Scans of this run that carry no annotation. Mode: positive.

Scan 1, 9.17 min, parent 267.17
176.94 4.8
237.92 4.3
248.00 12.7
248.92 47.9
249.91 32.2
250.90 100.0
251.90 25.9
252.89 24.2
253.98 6.2
266.91 7.0

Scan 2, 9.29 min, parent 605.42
353.07 100.0
434.08 72.9
434.69 31.0
515.07 50.0
524.20 54.2
545.11 42.8
575.09 29.4
586.03 40.0
587.12 43.8
588.16 39.7

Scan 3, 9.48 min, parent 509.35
328.96 17.2
347.04 100.0
348.01 16.7
419.03 12.9
449.01 25.9
450.07 13.7
479.06 13.5
490.12 21.7
491.10 33.0
492.13 20.2

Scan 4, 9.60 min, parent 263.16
181.91 100.0
182.55 16.5
190.79 22.9
232.84 24.5
233.89 19.5
244.01 21.6
245.00 59.6
245.96 20.0
253.96 83.9
254.83 35.1

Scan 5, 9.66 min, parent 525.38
353.01 100.0
353.83 53.4
434.05 57.8
434.87 32.5
443.15 76.0
444.08 24.6
465.04 31.8
506.10 30.6
507.09 32.7
508.05 24.6

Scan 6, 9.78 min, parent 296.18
103.87 100.0
236.85 44.2
251.10 8.0
264.96 7.0
266.15 22.5
274.80 11.0
277.03 24.8
278.04 29.6
278.97 15.9
280.03 5.9

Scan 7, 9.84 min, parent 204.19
142.89 60.2
143.94 59.7
172.96 25.5
173.80 29.7
174.97 23.4
184.92 56.9
185.91 100.0
186.99 45.6
187.93 62.9
194.92 28.1

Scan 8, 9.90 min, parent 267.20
237.96 4.3
248.07 9.6
248.94 43.8
249.97 33.2
250.90 100.0
251.91 28.0
252.87 22.3
253.82 6.5
257.78 4.3
266.84 7.1

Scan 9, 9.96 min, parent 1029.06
705.13 24.0
849.24 22.4
867.27 95.2
868.27 13.1
897.11 15.7
968.03 14.8
969.29 100.0
970.27 18.9
1010.14 36.7
1011.15 38.0

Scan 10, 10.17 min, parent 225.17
193.94 4.3
194.78 6.7
196.01 4.3
197.03 5.5
205.98 6.0
206.90 23.7
207.92 9.7
208.91 100.0
210.85 36.5

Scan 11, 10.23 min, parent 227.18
142.96 14.2
166.96 6.9
168.90 60.1
169.96 6.7
198.94 8.3
207.92 12.1
208.92 100.0
209.92 35.5
210.90 42.6
212.88 8.8

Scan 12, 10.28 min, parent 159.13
98.75 100.0
111.83 14.0
113.84 12.2
114.90 25.4
129.84 10.1
130.82 14.7
131.88 12.5
139.83 9.7
140.82 22.3
141.94 11.4

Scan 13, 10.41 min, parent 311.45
252.02 24.0
266.16 21.6
267.07 30.5
268.02 26.6
269.94 24.0
280.93 22.1
281.48 22.4
282.14 47.2
293.02 100.0
293.99 93.5

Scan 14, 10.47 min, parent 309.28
176.93 7.1
225.13 4.8
248.99 6.9
264.99 4.8
273.04 15.2
278.75 10.3
290.09 5.2
291.04 100.0
292.03 19.2
300.37 4.3

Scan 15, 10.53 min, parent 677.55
377.23 79.2
378.27 20.3
395.25 36.3
535.38 42.9
596.12 27.9
596.90 22.6
615.99 18.2
658.13 31.7
659.31 100.0
660.40 37.5

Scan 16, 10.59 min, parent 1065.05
893.33 37.8
1004.04 43.5
1004.71 20.8
1020.27 19.0
1027.96 26.6
1034.28 19.1
1045.52 48.0
1046.25 100.0
1047.06 35.0
1047.58 27.2

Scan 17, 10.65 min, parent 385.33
202.94 100.0
203.96 73.1
205.02 40.2
324.92 29.1
325.97 27.5
355.07 28.8
355.95 27.3
366.09 58.0
367.11 72.4
368.05 49.3

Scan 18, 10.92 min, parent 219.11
158.97 100.0
163.05 10.0
192.00 4.8
201.07 44.3
203.13 11.9
204.50 10.6

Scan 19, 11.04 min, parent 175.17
59.77 45.8
115.83 34.2
130.02 25.4
132.95 4.0
147.01 5.4
156.99 100.0
157.94 73.6
159.13 6.2

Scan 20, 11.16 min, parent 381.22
320.03 27.5
320.91 89.7
349.88 35.1
350.81 83.3
359.48 25.0
362.12 51.8
363.13 100.0
364.09 27.3
371.15 32.2
372.17 50.8

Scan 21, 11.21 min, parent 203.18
128.95 22.3
142.85 100.0
160.95 13.5
171.85 13.9
172.81 18.1
174.95 19.2
183.98 16.5
184.84 83.3
185.99 19.7
193.15 13.5

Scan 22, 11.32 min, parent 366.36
184.98 5.3
202.92 100.0
203.94 7.8
275.11 9.5
305.05 67.8
305.98 13.2
335.19 9.7
336.05 5.3
347.01 69.7
348.01 15.8

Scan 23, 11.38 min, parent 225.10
193.87 3.5
194.79 5.1
195.96 3.6
196.94 4.5
205.94 5.6
206.89 20.3
207.97 8.9
208.92 100.0
210.86 34.8
215.82 3.2

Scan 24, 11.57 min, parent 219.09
158.87 100.0
160.91 4.4
174.96 9.6
176.85 11.1
188.93 9.4
191.01 4.7
199.85 9.2
200.88 37.3
201.97 8.5
203.08 4.9

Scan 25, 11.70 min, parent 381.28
291.05 13.7
319.99 17.6
320.98 73.7
322.01 23.0
335.95 21.7
350.96 33.4
352.04 14.6
362.10 51.5
362.99 100.0
363.99 56.2

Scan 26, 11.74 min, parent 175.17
59.80 42.6
113.88 3.2
115.86 32.4
129.93 22.3
156.91 100.0
157.94 70.6
158.94 5.5

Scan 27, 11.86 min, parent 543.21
363.06 29.5
381.07 49.6
423.05 43.0
482.05 29.8
483.08 57.1
484.10 17.6
498.12 26.8
524.14 55.8
525.12 100.0
526.18 47.4

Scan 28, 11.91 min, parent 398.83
207.00 12.8
338.05 22.2
339.06 17.1
354.02 23.7
355.10 25.6
369.96 12.8
380.17 100.0
381.13 65.5
382.07 47.4
383.07 17.7

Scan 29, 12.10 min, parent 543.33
363.12 29.4
380.98 67.1
423.06 43.8
481.97 31.2
483.10 66.8
484.14 22.4
498.09 26.5
524.10 55.9
525.08 100.0
526.15 54.5

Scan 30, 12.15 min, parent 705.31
423.05 19.9
525.07 11.3
543.05 18.7
563.41 100.0
564.41 40.5
645.13 15.8
685.78 11.5
686.33 7.7
687.14 17.2
688.24 9.5

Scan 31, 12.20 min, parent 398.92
278.98 16.9
338.05 17.9
339.03 17.2
354.08 16.8
355.12 17.1
369.07 11.0
380.18 100.0
381.11 54.0
382.13 44.5
383.06 14.1

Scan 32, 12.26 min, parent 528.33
347.07 89.3
348.05 12.6
365.07 100.0
366.04 14.2
367.07 3.3
407.02 3.3
467.08 64.7
468.09 13.1
509.09 25.3
510.10 7.3

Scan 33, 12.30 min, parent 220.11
72.84 19.6
158.98 100.0
159.92 13.6
174.92 11.2
175.97 14.9
176.97 22.3
189.01 14.6
201.01 51.4
201.92 47.1
203.06 21.0

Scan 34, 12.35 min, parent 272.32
181.94 12.4
190.92 62.3
213.01 10.7
227.00 10.7
242.00 34.6
242.90 13.6
254.02 39.2
254.95 33.7
263.02 100.0
263.82 26.5

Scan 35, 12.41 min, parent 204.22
129.00 14.9
142.95 26.8
143.98 31.8
173.98 18.1
174.99 19.4
177.02 15.5
184.91 41.2
185.92 87.9
186.98 33.8
187.97 100.0

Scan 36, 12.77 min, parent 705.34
423.02 21.8
525.14 12.9
543.07 23.8
563.43 100.0
564.44 45.0
645.10 19.2
659.95 8.2
685.89 16.7
686.97 24.8
687.99 14.5

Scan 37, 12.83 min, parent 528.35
347.08 89.6
348.03 11.9
365.04 100.0
366.05 14.6
407.00 3.1
467.11 59.9
468.09 14.0
509.13 26.2
510.13 6.7

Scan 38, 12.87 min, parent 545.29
365.03 100.0
483.99 38.4
485.00 41.4
486.01 24.4
501.07 16.4
514.00 29.2
514.96 22.1
526.09 56.1
527.13 49.9
528.08 44.1

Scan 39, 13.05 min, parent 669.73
311.34 14.0
361.37 12.4
379.25 100.0
380.26 26.3
397.26 51.9
398.36 11.4
509.17 24.0
650.11 12.0
651.25 61.7
652.26 28.6

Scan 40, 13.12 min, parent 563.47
251.12 33.6
265.22 32.8
375.10 36.6
443.00 68.2
473.04 41.9
502.97 48.5
527.00 45.1
544.10 56.8
545.17 100.0
546.21 59.8

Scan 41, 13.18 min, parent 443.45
272.01 31.6
353.02 47.6
362.07 100.0
382.97 29.4
399.12 26.7
413.10 23.3
424.06 19.9
425.03 30.1
426.07 17.7
434.10 26.6

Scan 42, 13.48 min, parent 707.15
365.07 100.0
564.44 30.9
565.44 20.2
566.52 4.9
646.14 3.0
687.39 4.2
688.16 4.5
689.39 5.9

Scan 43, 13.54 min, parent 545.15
365.12 100.0
484.01 93.4
485.00 60.7
486.02 26.1
500.95 28.6
513.93 41.0
514.82 33.6
526.04 81.0
527.09 91.8
528.15 53.3

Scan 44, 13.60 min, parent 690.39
347.07 15.8
365.09 24.5
509.12 69.0
510.12 14.2
527.13 100.0
528.12 21.2
549.43 16.5
629.16 37.0
630.13 11.3
671.16 12.2

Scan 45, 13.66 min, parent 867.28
543.10 24.1
585.14 62.8
687.20 36.6
705.17 100.0
706.21 25.0
807.11 80.3
808.07 25.8
847.47 26.9
848.25 34.6
849.16 60.8

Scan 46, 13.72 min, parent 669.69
283.32 11.8
311.40 11.9
361.37 11.1
379.24 100.0
380.34 21.8
397.24 54.3
509.20 22.3
650.19 12.4
651.29 58.0
652.33 20.6

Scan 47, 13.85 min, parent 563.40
375.12 50.8
441.93 46.3
442.94 98.0
472.89 48.2
501.94 52.8
502.92 68.5
527.03 43.2
544.17 97.7
545.19 100.0
546.19 52.8

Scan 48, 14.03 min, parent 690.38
347.07 16.9
365.09 23.9
509.14 69.0
510.15 15.3
527.14 100.0
528.14 20.9
549.39 19.5
629.12 37.3
630.14 9.5
671.12 11.4

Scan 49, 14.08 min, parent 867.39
543.18 27.9
585.19 54.5
687.13 45.6
695.20 46.4
705.18 100.0
706.21 26.6
807.07 82.4
808.17 27.3
848.24 43.6
849.27 79.7

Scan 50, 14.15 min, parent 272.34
181.91 10.9
190.91 54.2
212.97 14.3
226.97 12.3
241.98 32.7
242.81 10.6
253.99 36.4
254.91 29.2
263.04 100.0
263.84 23.9

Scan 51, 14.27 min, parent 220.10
72.85 20.2
158.95 100.0
175.98 21.0
177.04 31.4
188.94 24.8
189.90 27.6
190.95 15.9
200.89 85.9
201.91 62.6
203.01 30.5

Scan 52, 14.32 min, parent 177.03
59.77 21.0
60.77 8.5
116.86 17.4
130.87 13.7
132.97 6.4
148.84 80.7
157.95 63.0
158.90 100.0
159.84 25.4
160.82 6.9

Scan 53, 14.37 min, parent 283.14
151.98 17.0
222.92 14.7
252.99 14.0
253.91 12.5
263.98 24.5
264.93 100.0
265.99 45.3
266.96 45.1
268.04 11.8
273.05 13.9

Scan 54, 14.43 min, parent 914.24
742.45 43.4
767.05 40.9
782.98 43.9
831.96 38.6
839.75 42.1
853.06 56.8
895.10 100.0
895.68 42.5
896.21 47.9
897.09 79.3

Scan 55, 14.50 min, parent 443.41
272.05 30.7
353.06 49.8
362.03 100.0
362.70 24.4
382.88 38.7
399.10 28.1
413.02 30.3
424.11 19.2
425.07 29.5
434.22 39.4

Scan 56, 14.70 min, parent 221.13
72.77 32.2
162.90 17.7
175.00 38.2
189.91 20.4
190.78 40.1
191.92 19.7
192.94 16.7
202.00 37.8
202.94 100.0
204.02 27.8

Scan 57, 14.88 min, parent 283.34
94.95 14.1
96.97 12.8
152.03 15.1
252.93 15.7
264.13 26.9
264.95 100.0
266.03 55.7
266.93 47.1
268.10 14.8
273.41 15.1

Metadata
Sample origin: Verrucosispora sp. MS100137
Instrument: LTQ FT
Study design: A survey of about 40 microbial strains from around the world, each sampled directly from the culture by real-time flow-probe mass spectrometry. The runs differ mainly by species and strain, with no treatment design.
Preparation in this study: Microbial colonies sampled directly with a Prosolia flow-probe liquid microjunction surface sampling; MS1 acquisition on LTQ FT.
This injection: method: flow-probe liquid microjunction sampling, LTQ FT, MS1; material: microbial culture
Dataset: 40 Microbial Strains Worldwide Real-Time Metabolomics Using Flow-Probe Raw Thermo Files
